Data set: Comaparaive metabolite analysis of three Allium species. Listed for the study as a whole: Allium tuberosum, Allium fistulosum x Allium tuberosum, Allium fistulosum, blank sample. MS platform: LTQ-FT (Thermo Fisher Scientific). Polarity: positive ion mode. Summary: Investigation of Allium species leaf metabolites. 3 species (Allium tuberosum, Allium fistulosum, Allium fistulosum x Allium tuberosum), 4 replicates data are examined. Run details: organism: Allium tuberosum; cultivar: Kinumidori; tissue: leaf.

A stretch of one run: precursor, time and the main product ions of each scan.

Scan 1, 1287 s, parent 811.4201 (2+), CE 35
Abundant: 736.6104	680.1092. Less abundant: 1164.5923	737.5098	722.6530	788.6219	787.8659	1165.5935	680.9866	801.7597	1221.4905	666.5350	1065.4879	793.0897	665.8116	794.0146. Low abundance: 727.6190	994.5710.

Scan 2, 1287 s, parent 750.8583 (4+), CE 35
Abundant: 828.7836	829.5742	950.6836	1000.7487	551.4211	663.9792	1001.5966	887.3406	614.4783. Less abundant: 878.5266	570.9064	1227.5140	667.8908	922.6971	888.3716	735.5199	444.3231	701.5739.

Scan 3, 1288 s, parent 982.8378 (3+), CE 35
Abundant: 928.5293	1387.9276	1091.4631	1855.8365. Less abundant: 1061.8546	546.3158	1344.5950	1500.5775	824.4104	802.0708	1856.9757	919.5626	1162.0981	723.7541	496.3470	624.3555	1225.9402	1097.6133.

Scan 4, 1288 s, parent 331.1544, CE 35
Abundant: 313.1237	287.1631	151.0572. Less abundant: 189.1049	285.1324. Low abundance: 281.1355	207.1380.

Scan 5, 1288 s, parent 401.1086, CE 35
Abundant: 382.9745	385.0714	386.1538. Less abundant: 208.9666	372.8892	341.2539	357.1706	310.9645	326.9908	311.8250	344.2125	392.0320	340.1782	177.0513	384.1735	358.1893	354.9530	393.2976.

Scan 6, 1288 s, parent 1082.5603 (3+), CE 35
Abundant: 1480.4697	1011.5989	1137.9573	958.4584	510.0265	1128.6763	1187.0984	1064.3840	1137.1270	1005.8145	702.8555. Less abundant: 780.6497	1471.5013	1129.3284	953.2278	845.1416	1178.7507	872.1740.

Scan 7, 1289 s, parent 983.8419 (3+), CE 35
Abundant: 928.7170	1388.0343	1388.7068	1091.5212	1062.2129	929.5223	546.4122	1092.5366. Less abundant: 1856.8651	1855.8195	1344.5110	824.3689	919.6968	1500.6718	1501.6586	802.5481	1345.6757	624.3161.

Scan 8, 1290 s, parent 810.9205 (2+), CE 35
Abundant: 736.3629	680.0886	737.0213	788.0507	1164.5203	666.1044. Less abundant: 1165.5657	722.4865	793.1177	1221.5106	1065.4849	728.0189	723.1861	1222.6178	680.9568	1066.6187	994.4756. Low abundance: 793.9263.

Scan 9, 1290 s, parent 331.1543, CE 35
Abundant: 313.0935	287.1617	151.1557. Less abundant: 285.1352	189.0688. Low abundance: 281.1749	207.1485.

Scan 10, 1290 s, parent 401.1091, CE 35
Abundant: 385.0789	383.1497	386.1238	357.2106. Less abundant: 341.0068	372.9032	382.4221	351.0740	368.0464	311.1332	314.9539	278.8803	354.7125	207.2282	177.1559	338.9700	169.1311	369.1640.

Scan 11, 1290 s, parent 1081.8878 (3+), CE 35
Abundant: 509.9887	1137.5852	1005.4585	1011.5934	1471.1974	1480.1656	1129.0347	1186.7969	1014.3462	1128.1001	958.2239	843.9358	949.6829	854.1661. Less abundant: 962.5344	1187.6360	872.3812	501.5621.

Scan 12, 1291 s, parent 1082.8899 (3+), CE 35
Abundant: 1480.7360	1011.7542	958.4613	509.8273	1137.4668	844.8064	1138.3163	1064.7314	1005.8337	1128.4108	1187.7004	646.1520	1471.8230. Less abundant: 510.7482	1058.3477	1129.2671	1186.9253	780.9352.

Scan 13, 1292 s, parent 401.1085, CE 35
Abundant: 385.0137	383.2655	370.9679	357.1924	386.0837	340.9507. Less abundant: 337.3555	208.9814	281.0611	342.9905	373.1017	347.3099	177.1781	206.2108	329.2009	355.3765	290.7525	392.7292.

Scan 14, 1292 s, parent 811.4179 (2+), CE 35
Abundant: 736.5715	680.5102	679.7886	737.5298. Less abundant: 788.1199	1164.5353	666.0834	1165.5303	723.1439	1065.4617	1221.5717	722.3676	801.7072	788.9703	1066.5239	793.2165	1222.5822. Low abundance: 728.5483.

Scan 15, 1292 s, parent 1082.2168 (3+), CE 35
Abundant: 1011.3082	1128.6086	1137.7705	509.7506	1480.2659	1014.9336	1005.7266	1137.0328	702.5765	958.6042	1187.0983	1178.2075	510.4302	1056.1416	1312.6700	854.2510	646.1930	957.9448.

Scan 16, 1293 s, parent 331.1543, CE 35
Abundant: 313.1331	287.1269	151.0428. Less abundant: 285.2291	189.0969	207.1484. Low abundance: 281.0645.

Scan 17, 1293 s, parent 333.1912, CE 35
Abundant: 318.0988	315.2241	287.2325	305.1726	289.1497	317.3391	273.0853	292.1227	220.9577	301.2031	303.2593	230.8622	310.8157	306.1758. Less abundant: 297.1081	308.1303	278.9553	321.0248.

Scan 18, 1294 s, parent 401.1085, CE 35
Abundant: 385.0418	383.1509	386.1561	359.1752	373.0343	325.3003	339.3341. Less abundant: 320.0092	340.8479	382.3370	343.1494	328.8320	371.8018	369.2238	370.9009	365.0352	302.1245	355.2215.

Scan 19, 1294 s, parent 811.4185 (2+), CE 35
Abundant: 736.6032	680.0611	737.4800. Less abundant: 1164.5470	722.5848	787.8311	666.0499	788.6519	1165.6078	793.6429	681.0445	1221.5032	801.7313	1065.4659	1222.4623. Low abundance: 1066.4645	994.4533	723.5552.

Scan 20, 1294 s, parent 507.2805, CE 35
Abundant: 489.1956	463.1960	383.2764	339.2556	474.9699	461.1528. Less abundant: 374.8196	421.1221	489.9168	492.1448	315.1163	345.3188	363.1629	415.2955	327.3428	426.0199	475.8515	295.3669.

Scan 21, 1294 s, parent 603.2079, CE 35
Abundant: 586.0905. Less abundant: 506.2066	348.0964. Low abundance: 417.2463.

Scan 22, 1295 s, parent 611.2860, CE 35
Abundant: 449.2348	398.2589	448.2303	397.2051	578.2408. Less abundant: 450.3130	195.0412	399.3435	366.1840	437.2200	579.3028	369.2200	196.1803	236.0586	368.1608	365.2660	436.2468. Low abundance: 593.3725.

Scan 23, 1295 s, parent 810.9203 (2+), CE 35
Abundant: 736.5955	680.1110. Less abundant: 1164.5752	666.0600	722.6581	1165.4818	788.6165	737.4501	793.2018	787.8005	1221.5699	680.9473	1065.4248	793.8898	1222.5989	801.8327. Low abundance: 727.8699	1066.5090.

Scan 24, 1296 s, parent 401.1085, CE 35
Abundant: 384.9792	383.1917	357.2212	385.9819. Less abundant: 355.1454	382.4137	326.9227	239.2557	342.3604	372.9832	177.1213	371.3829	325.0875	219.2545	226.9480	237.2077	156.0579	328.2009.

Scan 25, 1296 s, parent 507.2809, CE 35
Abundant: 489.1209	463.1393	213.1857	475.3271. Less abundant: 421.2811	344.0198	383.2290	472.3974	400.0007	297.0882	375.1628	461.4463	480.2002	215.0771	490.3430	362.1039	442.2301	195.1862.

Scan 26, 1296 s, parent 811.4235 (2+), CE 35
Abundant: 736.5698	680.4950	679.8508. Less abundant: 737.4725	1164.5066	788.0980	665.7546	1165.5183	722.6186	793.1584	1221.6182	1065.5726	666.4004	789.0094. Low abundance: 802.0585	793.9210	727.8199	1222.6334.

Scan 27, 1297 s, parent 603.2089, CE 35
Abundant: 586.0986. Less abundant: 506.1730. Low abundance: 348.1244	417.2519.

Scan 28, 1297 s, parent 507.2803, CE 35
Abundant: 489.0894	421.1903	463.1564. Less abundant: 213.1970	469.0690	490.0678	475.1631	461.1195	195.0993	497.8788	374.7867	177.2303	269.1145	405.1557	491.8230	387.8365	462.1001	471.2331.

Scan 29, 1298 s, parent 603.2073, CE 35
Abundant: 586.1245. Low abundance: 506.1525	348.1975	417.1108.

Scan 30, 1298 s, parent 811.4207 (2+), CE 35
Abundant: 736.6146	680.0882. Less abundant: 788.1255	1164.5448	737.5705	666.1065	1165.5477	723.1542	681.0676	722.3675	1221.4854	1065.4729	793.2744. Low abundance: 788.9620	727.8697	1166.5238	994.5172	801.7813.
